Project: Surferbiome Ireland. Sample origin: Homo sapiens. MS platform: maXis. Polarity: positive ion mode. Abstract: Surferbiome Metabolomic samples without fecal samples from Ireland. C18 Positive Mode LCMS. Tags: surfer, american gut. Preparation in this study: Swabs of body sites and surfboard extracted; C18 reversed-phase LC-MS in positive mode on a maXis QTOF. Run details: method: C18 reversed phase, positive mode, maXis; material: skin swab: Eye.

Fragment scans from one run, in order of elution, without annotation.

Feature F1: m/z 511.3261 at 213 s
strong (>30%): 131.077 133.085 141.091 172.136 177.112 197.046 207.138 221.139 251.129 337.106 347.222 363.211 386.191 415.267 494.306 502.816 509.269 511.327

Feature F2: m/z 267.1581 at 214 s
strong (>30%): 267.156
medium (5-30%): 83.052 99.043 100.075 137.096 155.068 161.091 169.083 202.076 207.134 208.137 221.831 222.148 226.076 231.183 233.151 249.149 251.131

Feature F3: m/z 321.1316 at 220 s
strong (>30%): 321.132
medium (5-30%): 99.099 101.062 117.056 123.041 128.922 141.096 175.080 203.072 242.099 245.143 259.105 268.119 269.144 277.065 286.173 302.183 305.138

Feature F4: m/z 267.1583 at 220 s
strong (>30%): 267.157
medium (5-30%): 97.038 105.072 139.072 151.075 163.076 169.062 173.095 173.128 180.124 183.096 220.176 227.091 233.155 248.129 251.196 259.076 259.105

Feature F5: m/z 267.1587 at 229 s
strong (>30%): 249.149 267.157
medium (5-30%): 91.055 95.085 101.059 107.084 121.099 143.083 147.079 153.087 167.108 175.148 183.104 225.114 230.998 233.115 249.111 265.139

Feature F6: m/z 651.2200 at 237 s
strong (>30%): 337.105
medium (5-30%): 131.087 184.073 237.151 325.209 337.163 338.109
weak (<5%): 133.066 151.069 152.102 179.071 242.148 309.164 349.164 386.953 450.935 548.242 637.715

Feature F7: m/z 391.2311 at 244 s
strong (>30%): 123.078 245.138 355.206 373.224
medium (5-30%): 111.083 125.098 141.089 203.124 209.123 215.123 217.139 231.123 246.145 311.218 354.259 359.243 374.228 389.194

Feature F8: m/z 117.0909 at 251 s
strong (>30%): 112.339 117.088

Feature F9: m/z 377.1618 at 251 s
strong (>30%): 258.101
medium (5-30%): 97.065 99.042 105.031 143.105 150.062 157.055 161.094 173.079 212.139 217.145 225.110 279.110 295.186 315.196 325.227 343.200 375.211

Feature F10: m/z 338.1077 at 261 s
strong (>30%): 338.110
medium (5-30%): 81.067 110.058 119.088 123.080 136.968 139.051 153.050 167.090 169.086 181.123 185.123 239.104 241.119 269.151 285.123 319.189 336.226

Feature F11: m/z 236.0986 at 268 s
strong (>30%): 87.048 95.084 99.079 111.116 115.082 133.099 159.007 163.075 190.114 215.112 217.131 217.175 228.059 228.137 236.100
medium (5-30%): 97.102 131.084 175.077

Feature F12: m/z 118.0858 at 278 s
strong (>30%): 118.084
medium (5-30%): 101.059

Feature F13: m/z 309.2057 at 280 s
strong (>30%): 93.067 99.046 111.080 137.101 151.110 165.092 165.123 175.149 177.090 193.127 219.101 229.229 233.152 257.109 273.182 290.177 291.192 293.216

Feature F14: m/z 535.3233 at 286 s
strong (>30%): 419.237 533.308 535.323
medium (5-30%): 137.096 217.142 227.130 227.158 264.172 277.144 303.170 335.186 359.242 387.235 461.260 515.295 516.316 517.325 532.295

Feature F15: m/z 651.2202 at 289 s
strong (>30%): 337.105
medium (5-30%): 165.087 171.099 213.110 227.128 306.158 335.180 338.107 401.213 404.208 412.210 435.248 441.254 461.237 481.241 631.334 649.353
weak (<5%): 337.200

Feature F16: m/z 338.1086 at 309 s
strong (>30%): 338.110
medium (5-30%): 95.090 145.953 146.102 153.089 153.129 163.076 167.108 171.105 189.112 217.069 221.130 225.168 237.157 295.295 320.306 336.158 336.254

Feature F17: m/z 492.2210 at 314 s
strong (>30%): 163.076
medium (5-30%): 105.034 123.082 147.106 149.023 149.059 150.028 150.061 165.084 221.119 233.072 237.074 239.127 295.114 301.169 341.103 471.350 473.259

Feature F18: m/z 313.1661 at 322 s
strong (>30%): 149.026 277.155 295.160
medium (5-30%): 83.067 105.009 121.072 123.087 149.065 150.028 165.092 179.101 231.159 249.164 268.203 278.155 293.143 296.161 297.169

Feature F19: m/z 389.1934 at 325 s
strong (>30%): 389.194
medium (5-30%): 95.084 111.082 153.094 157.145 161.059 180.129 191.110 197.139 201.149 224.099 254.159 271.161 295.229 308.188 354.242 370.232 373.288

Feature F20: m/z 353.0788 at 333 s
strong (>30%): 111.120 335.258 353.080
medium (5-30%): 123.127 149.063 153.094 173.126 174.056 184.080 187.138 189.117 205.120 237.151 279.233 333.204 334.301 337.186 351.116

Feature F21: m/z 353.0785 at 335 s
strong (>30%): 99.077 107.047 111.078 121.036 135.115 149.095 149.131 151.114 167.104 169.132 183.172 207.134 259.143 272.163 283.210 337.219 351.216 353.076

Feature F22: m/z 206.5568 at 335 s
strong (>30%): 105.032 113.132 115.009 132.115 162.024 165.107 171.891 180.009 195.050 196.949 197.014 198.014 201.080
medium (5-30%): 161.993 165.036 179.002 184.007 188.104

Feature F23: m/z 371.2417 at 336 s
strong (>30%): 371.244
medium (5-30%): 97.101 109.102 127.111 149.060 171.102 189.112 245.069 261.227
weak (<5%): 98.100 117.073 119.084 153.091 173.136 227.131 240.046 241.073 263.087

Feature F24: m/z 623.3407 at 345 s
strong (>30%): 337.106 415.235 623.343
medium (5-30%): 177.127 184.072 227.125 293.212 300.172 307.187 309.173 435.233 436.238 437.211 575.397 590.357 620.377 621.329 621.381

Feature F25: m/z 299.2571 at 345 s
strong (>30%): 79.057 81.069 95.087 97.104 111.118 125.135 126.098 149.099 153.126 180.145 182.100 234.230 261.225 263.203 280.234 281.208 297.239 299.254

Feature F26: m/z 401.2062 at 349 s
strong (>30%): 401.206
medium (5-30%): 114.067 119.082 123.078 123.116 157.055 183.108 186.068 209.159 235.150 253.228 285.180 326.300 345.145 391.734 399.076 399.297
weak (<5%): 196.136

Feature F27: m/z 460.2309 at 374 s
strong (>30%): 118.085 153.091 163.075 363.308 415.355
medium (5-30%): 105.033 164.075 187.108 241.138 275.283 364.314 386.683 399.327 417.359 425.339 439.312 444.360 458.365

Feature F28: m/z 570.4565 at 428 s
strong (>30%): 553.432 570.457
medium (5-30%): 89.058 113.130 115.115 133.086 177.113 183.213 204.153 271.259 339.266 371.224 372.244 382.288 427.260 551.402 554.431 568.393

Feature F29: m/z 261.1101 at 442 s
strong (>30%): 261.110
medium (5-30%): 89.057 99.047 125.100 127.109 133.101 151.111 153.897 200.151 225.147 225.189 226.229 243.158 243.227 243.257 245.239
weak (<5%): 209.197 256.739

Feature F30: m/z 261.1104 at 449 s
strong (>30%): 261.112
medium (5-30%): 85.099 101.059 121.097 123.078 131.061 153.880 165.161 189.128 201.094 243.229 245.220 245.251
weak (<5%): 88.989 207.097 255.756

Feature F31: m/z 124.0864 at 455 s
strong (>30%): 124.087
weak (<5%): 111.928

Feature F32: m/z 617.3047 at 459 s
strong (>30%): 275.027 617.307
medium (5-30%): 121.062 133.087 177.114 179.065 259.033 269.137 315.093 317.171 337.105 425.342 561.242 597.458 614.403 614.488 615.418 615.487

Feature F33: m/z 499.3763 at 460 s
strong (>30%): 107.086 143.069 149.131 170.117 171.128 175.149 176.148 176.184 183.111 189.164 203.175 249.187 379.361 439.362 482.383 497.280 497.330 497.366

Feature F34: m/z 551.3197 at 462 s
strong (>30%): 551.318
medium (5-30%): 109.101 123.116 155.105 173.102 261.110 275.145 313.275 327.205 337.104 355.072 451.260 477.236 513.381 535.411 549.303 549.358 549.366

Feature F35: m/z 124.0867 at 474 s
strong (>30%): 124.086
medium (5-30%): 83.061

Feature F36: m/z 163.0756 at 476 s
strong (>30%): 105.034 163.078
medium (5-30%): 122.064 123.922

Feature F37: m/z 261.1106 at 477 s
strong (>30%): 261.111
medium (5-30%): 98.954 109.931 109.950 119.080 126.058 169.098 184.134 195.043 209.154 210.155 216.183 218.895 227.161 243.155
weak (<5%): 226.169

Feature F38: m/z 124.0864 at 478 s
strong (>30%): 124.088
medium (5-30%): 76.933

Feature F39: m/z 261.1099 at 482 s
strong (>30%): 261.109
medium (5-30%): 95.082 128.077 137.096 158.962 161.137 227.127 259.294

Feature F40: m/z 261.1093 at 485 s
strong (>30%): 261.110
medium (5-30%): 127.077 151.911 167.111 175.148 186.928 215.175 225.148 227.162 228.164 243.104 247.998
weak (<5%): 125.106 134.179 225.105 243.250

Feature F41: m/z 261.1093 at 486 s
strong (>30%): 261.107
medium (5-30%): 106.966 135.090 179.178 187.971 201.108 207.031 207.111 207.183 208.128 209.156 219.154 226.151 227.135 242.036 243.157 244.850 245.117

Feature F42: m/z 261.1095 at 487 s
strong (>30%): 261.113
medium (5-30%): 127.109 204.136 227.160 229.126
weak (<5%): 133.094 167.108 243.126 245.176

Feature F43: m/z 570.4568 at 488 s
strong (>30%): 570.457
medium (5-30%): 89.058 117.092 133.090 137.132 157.087 157.121 177.116 200.125 217.119 337.105 371.230 472.020 532.398 550.422 552.504 553.430 554.435

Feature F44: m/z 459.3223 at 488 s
strong (>30%): 459.324
medium (5-30%): 415.366
weak (<5%): 119.088 155.103 166.134 175.135 183.121 187.154 193.013 215.184 331.273 410.721 414.970 427.244 443.354 444.356 456.369 457.310

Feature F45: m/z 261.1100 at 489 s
strong (>30%): 261.111
medium (5-30%): 104.996 109.918 115.034 125.058 141.003 143.105 149.133 184.094 191.137 207.131 208.143 209.153 224.009 227.161 243.095
weak (<5%): 243.139 258.759

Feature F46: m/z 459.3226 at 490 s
strong (>30%): 459.324
medium (5-30%): 107.084 119.078 123.118 127.125 149.092 163.146 191.186 206.195 219.168 235.134 258.059 289.317 423.360 423.390 441.327 457.307 457.350

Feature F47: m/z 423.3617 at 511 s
strong (>30%): 180.990 219.178 231.210 327.265 423.358
medium (5-30%): 109.100 119.080 137.130 171.138 183.000 185.136 201.165 205.160 220.805 237.054 275.037 328.272 421.342

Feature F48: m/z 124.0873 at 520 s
strong (>30%): 124.087
weak (<5%): 85.932

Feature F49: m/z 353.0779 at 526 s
strong (>30%): 95.081 109.105 157.127 174.055 191.104 314.307 323.172 332.309 335.178 351.163 351.213
medium (5-30%): 176.070 189.114 192.117 315.192 317.189 335.312 351.292

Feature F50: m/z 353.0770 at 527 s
strong (>30%): 103.079 141.182 151.092 195.128 205.125 311.146 318.071 334.298 351.216 353.078
medium (5-30%): 152.097 161.099 173.149 250.080 283.152 333.222 335.301 351.273

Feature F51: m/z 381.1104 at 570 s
strong (>30%): 82.938 87.048 133.090 169.119 184.885 207.132 243.945 269.132 270.964 279.283 337.953 343.085 354.220 362.294 363.324 378.874 379.331 381.113

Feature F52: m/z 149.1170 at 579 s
strong (>30%): 105.074 149.117
medium (5-30%): 80.979 81.115 97.890 106.080 107.102 109.101 117.015

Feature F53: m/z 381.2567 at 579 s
strong (>30%): 363.446 381.259
medium (5-30%): 87.078 176.133 184.956 188.215 195.201 227.040 251.307 255.215 257.204 289.117 313.150 315.279 323.311 332.169 343.349 363.414

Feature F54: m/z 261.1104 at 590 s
strong (>30%): 261.111
medium (5-30%): 90.973 109.063 125.038 155.106 187.810 192.986 201.117 204.147 259.200
weak (<5%): 85.998 92.017 132.151 158.959 218.137 231.192 259.297

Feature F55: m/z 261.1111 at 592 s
strong (>30%): 261.110
medium (5-30%): 90.975 113.058 125.027 158.959 165.066 168.078 180.107 201.114 207.131 220.141 223.926 239.006 244.122
weak (<5%): 98.883 139.091 190.127 225.150

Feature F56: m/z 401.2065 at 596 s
strong (>30%): 399.308
medium (5-30%): 98.915 133.083 149.059 199.086 216.927 269.184 278.168 292.124 301.217 318.132 319.172 336.906 337.099 355.182 355.208 369.213 399.356

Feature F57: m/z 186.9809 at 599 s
strong (>30%): 116.953 117.959 134.961 145.953 163.966 181.978
medium (5-30%): 114.951 118.965 119.973 128.963 133.969 141.982 157.980 162.966 162.969 164.052 164.966 165.961

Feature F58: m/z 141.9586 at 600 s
strong (>30%): 81.887 83.954 88.932 89.941 90.946 97.968 109.962 112.952 113.962 115.942 115.966 119.013 131.972 137.159 139.989 141.958
medium (5-30%): 88.047 108.955

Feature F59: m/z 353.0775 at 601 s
strong (>30%): 351.210 353.078
medium (5-30%): 144.968 186.922 199.069 214.121 230.146 231.143 273.111 280.962 281.072 301.165 313.201 320.938 323.157 331.215 342.845 351.128

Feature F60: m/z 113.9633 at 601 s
strong (>30%): 113.963
medium (5-30%): 90.948 99.007 102.005 102.956 106.952 108.959
weak (<5%): 103.134
